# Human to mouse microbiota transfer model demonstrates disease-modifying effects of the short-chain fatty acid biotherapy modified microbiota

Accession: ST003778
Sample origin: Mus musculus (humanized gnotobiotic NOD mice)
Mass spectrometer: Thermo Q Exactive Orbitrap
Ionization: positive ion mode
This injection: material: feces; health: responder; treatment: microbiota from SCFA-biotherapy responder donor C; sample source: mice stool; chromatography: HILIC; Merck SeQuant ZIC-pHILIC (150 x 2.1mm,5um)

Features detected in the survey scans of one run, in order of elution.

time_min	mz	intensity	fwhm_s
15.51	127.0392	2.3e6	40
15.51	118.1018	1.9e6	5
15.51	260.0546	1.5e6	14
15.53	351.1766	4.1e6	73
15.53	403.1350	3.6e6	30
15.53	185.0773	1.4e6	36
15.53	245.1501	1.1e6	15
15.53	491.2501	9.4e5	15
15.55	129.0549	3.1e6	22
15.55	205.1189	1.7e6	19
15.55	110.0602	1.5e6	20
15.55	224.0670	1.4e6	19
15.55	91.0392	1.1e6	6
15.55	162.0876	1.0e6	16
15.56	318.1302	2.6e6	39
15.56	497.3037	2.6e6	67
15.56	111.0442	1.4e6	23
15.56	406.2193	1.3e6	24
15.56	422.1065	1.3e6	33
15.58	252.1084	2.5e6	16
15.58	221.0248	1.9e6	14
15.58	285.1446	1.8e6	13
15.58	283.1411	1.7e6	10
15.58	186.0751	9.5e5	21
15.59	274.0924	1.7e6	19
15.59	318.1669	1.4e6	12
15.61	337.1612	4.7e6	17
15.61	184.0281	1.8e6	12
15.61	452.2151	1.6e6	16
15.61	330.2029	1.3e6	16
15.61	191.0669	1.1e6	14
15.61	276.1646	1.0e6	18
15.62	277.1228	2.7e6	27
15.62	310.1140	1.7e6	20
15.62	319.1496	1.6e6	21
15.62	299.1606	1.3e6	16
15.62	327.1549	1.2e6	17
15.62	281.1503	1.1e6	16
15.62	198.0405	1.1e6	14
15.65	297.0966	3.1e6	14
15.65	281.1227	1.6e6	13
15.67	435.1924	5.1e6	28
15.67	336.1408	3.3e6	16
15.67	272.1359	2.7e6	18
15.67	436.1854	2.3e6	26
15.67	195.0295	1.9e6	16
15.67	288.1196	1.6e6	16
15.68	241.1190	1.3e6	19
15.70	348.0710	2.8e6	16
15.70	246.1090	2.6e6	16
15.70	231.0982	1.8e6	13
15.70	316.1874	1.1e6	19
15.71	324.1296	1.9e6	21
15.73	269.1865	2.2e6	37
15.73	150.0765	2.0e6	16
15.73	296.0986	1.4e6	16
15.73	446.1923	1.1e6	20
15.74	264.6193	1.3e6	16
15.74	117.0549	1.3e6	13
15.76	360.1757	2.2e6	15
15.77	242.1252	1.0e6	17
15.79	342.1664	2.0e6	15
15.79	389.1188	1.3e6	14
15.79	212.0679	1.3e6	16
15.80	445.1935	2.3e6	34
15.80	497.1489	1.2e6	38
15.80	398.1328	1.2e6	19
15.80	382.1592	9.3e5	14
15.82	399.1452	2.9e6	22
15.82	290.0875	1.4e6	29
15.84	282.0842	1.1e6	15
15.85	367.1139	2.4e6	17
15.85	305.1471	1.1e6	19
15.87	311.1607	4.4e6	16
15.87	198.0857	2.8e6	13
15.87	899.2988	1.2e6	6
15.87	318.1487	9.2e5	17
15.88	127.0687	3.4e6	17
15.88	370.1733	2.2e6	17
15.88	244.1662	1.8e6	60
15.88	330.1191	1.6e6	17
15.88	339.1562	9.3e5	13
15.90	323.1455	3.3e6	34
15.90	298.1040	2.7e6	27
15.90	296.1611	1.5e6	17
15.90	113.0711	1.3e6	12
15.90	225.1240	1.0e6	17
15.91	429.2462	1.1e6	19
15.91	114.1028	1.0e6	14
15.93	324.1923	1.7e6	12
15.93	232.0821	9.6e5	18
15.94	118.0614	1.9e6	15
15.94	448.1679	9.8e5	12
15.96	209.1402	2.0e6	14
15.96	246.1567	1.4e6	28
15.97	261.1564	1.6e6	16
15.97	110.0572	1.1e6	12
15.99	472.2088	1.3e6	35
16.02	267.1344	1.0e6	17
16.02	325.1489	9.0e5	12
16.03	282.1550	1.4e6	10
16.03	324.0596	1.1e6	13
16.05	341.1227	4.0e6	16
16.05	310.1767	2.4e6	18
16.05	218.1505	2.4e6	18
16.05	307.0963	2.3e6	15
16.05	253.1187	9.6e5	12
16.07	376.1827	1.1e6	30
16.07	329.0976	1.0e6	15
16.08	351.0693	2.2e6	32
16.08	493.1950	1.2e6	34
16.08	260.0770	1.2e6	23
16.10	427.2454	1.8e6	20
16.10	271.1289	1.3e6	15
16.11	375.1762	3.3e6	17
16.11	233.1502	1.3e6	16
16.11	192.0331	1.0e6	16
16.13	361.1538	4.3e6	47
16.13	319.1624	3.1e6	18
16.13	270.1007	1.8e6	15
16.13	366.1097	1.3e6	49
16.14	234.0437	1.6e6	14
16.14	242.0666	1.5e6	35
16.14	228.0621	9.4e5	15
16.16	291.1548	2.0e6	19
16.16	283.1412	9.7e5	16
16.17	257.1504	2.9e6	21
16.19	383.0791	3.0e6	30
16.19	261.1449	2.3e6	14
16.19	221.0774	1.3e6	16
16.20	329.1713	4.6e6	14
16.20	391.1832	9.1e5	29
16.22	325.1136	2.0e6	47
16.24	269.1366	1.3e6	18
16.24	511.2929	9.6e5	42
16.25	407.2295	3.3e6	17
16.27	304.1875	2.8e6	15
16.27	334.1614	1.6e6	33
16.27	171.1497	1.4e6	26
16.27	220.0822	1.4e6	14
16.33	271.1410	2.3e6	18
16.34	404.2148	1.9e6	29
16.34	343.1617	1.0e6	19
16.34	285.1567	1.0e6	14
16.39	264.0720	3.9e6	15
16.39	192.1390	1.1e6	66
16.40	327.1068	4.1e6	16
16.40	326.0497	2.9e6	83
16.40	421.2449	1.1e6	17
16.40	302.0279	1.0e6	17
16.42	463.2046	1.1e6	32
16.44	267.1344	1.1e6	14
16.45	168.0297	5.2e6	18
16.45	317.1462	4.3e6	17
16.45	262.1403	3.6e6	15
16.45	152.0558	1.5e6	12
16.47	262.0500	1.2e6	12
16.48	185.0563	1.2e6	17
16.50	325.1606	9.5e5	16
16.50	277.1516	9.5e5	15
16.51	329.0983	3.8e6	14
16.51	278.0876	2.0e6	24
16.53	531.2680	1.8e6	28
16.53	219.0981	1.1e6	10
16.54	378.1876	2.6e6	17
16.54	377.1545	1.3e6	12
16.56	148.0972	3.0e6	48
16.56	160.9018	1.8e6	44
16.57	253.1188	1.2e6	13
16.59	305.1468	1.2e6	21
16.60	292.1032	2.2e6	17
16.60	302.1549	1.1e6	27
16.62	246.1090	1.2e6	16
16.62	301.1168	1.1e6	23
16.64	276.1551	2.1e6	14
16.68	94.9298	2.0e6	44
16.70	393.2140	3.0e6	17
16.73	321.1297	1.3e6	17
16.74	513.1228	3.1e6	66
16.74	176.8759	1.9e6	38
16.76	372.1146	1.5e6	34
16.76	347.1228	1.3e6	18
16.76	293.0904	1.1e6	54
16.77	367.2057	1.7e6	29
16.80	544.1369	3.7e6	39
16.82	310.1765	1.2e6	16
16.82	633.2739	9.4e5	17
16.83	337.1726	1.6e6	17
16.83	257.0903	9.6e5	14
16.85	247.1046	1.7e6	14
16.85	132.1022	1.6e6	27
16.85	307.2497	1.2e6	50
16.87	250.0515	3.7e6	74
16.87	527.1597	3.2e6	44
16.87	545.1347	2.3e6	34
16.87	205.1189	1.2e6	24
16.88	285.0966	1.2e6	11
16.88	372.1920	1.1e6	15
16.90	289.0674	1.3e6	17
16.90	258.1452	1.1e6	13
